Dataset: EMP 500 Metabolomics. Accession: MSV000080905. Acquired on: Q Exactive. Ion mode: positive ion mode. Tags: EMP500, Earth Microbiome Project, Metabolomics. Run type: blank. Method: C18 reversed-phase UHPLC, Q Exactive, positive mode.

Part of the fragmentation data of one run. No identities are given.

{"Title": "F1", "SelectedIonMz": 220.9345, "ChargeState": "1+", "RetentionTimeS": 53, "mass_to_charge": [84.9594,90.9767,161.0600], "intensity": [8,100,13]}

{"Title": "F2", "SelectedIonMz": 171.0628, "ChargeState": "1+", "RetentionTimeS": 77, "mass_to_charge": [89.0711,89.9398,90.9033,99.0034,100.1121,107.9503,108.9138,113.0232,113.9630,122.0193,125.9613,128.1434,130.9665,131.9298,132.0035,148.9766,149.9405,150.0143,150.9415,151.0186,167.9510], "intensity": [2,2,33,8,3,2,1,3,1,55,2,2,9,36,18,13,100,95,2,2,5]}

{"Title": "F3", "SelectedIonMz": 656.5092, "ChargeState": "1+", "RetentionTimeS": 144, "mass_to_charge": [55.0184,58.0657,100.1121,144.1010,280.3257,285.8175,656.5117], "intensity": [8,9,12,8,8,8,100]}

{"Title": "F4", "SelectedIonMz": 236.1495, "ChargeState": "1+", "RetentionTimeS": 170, "mass_to_charge": [57.0704,58.0657,60.9586,64.9551,73.0287,86.0964,87.0440,100.1120,124.0873,136.0870,144.1023,148.1304,150.0662,150.1023,176.1193,176.1431,177.1023,178.0977,194.1290,195.1131,195.9318,236.1493], "intensity": [2,2,2,2,2,3,4,8,2,4,4,2,3,2,3,4,4,3,5,3,2,100]}

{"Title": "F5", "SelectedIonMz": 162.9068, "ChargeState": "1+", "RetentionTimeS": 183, "mass_to_charge": [50.0601,66.0645,76.0411,105.0334,113.9635,116.9721,121.0162,122.0308,131.9741,139.0268,139.9823], "intensity": [12,15,13,26,38,17,100,15,18,89,70]}

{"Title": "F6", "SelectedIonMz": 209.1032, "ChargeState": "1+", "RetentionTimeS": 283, "mass_to_charge": [82.9450,84.9597,102.9702,117.9594,120.9807,125.9861,133.1019,143.9968,149.0603,150.0663,153.0911,168.0770,190.8374,191.1450], "intensity": [4,39,3,3,3,6,3,12,6,100,5,20,3,4]}

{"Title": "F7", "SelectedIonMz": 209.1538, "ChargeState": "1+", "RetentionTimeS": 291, "mass_to_charge": [80.9479,149.0601,150.0664,168.0768,209.1540], "intensity": [3,2,100,24,39]}
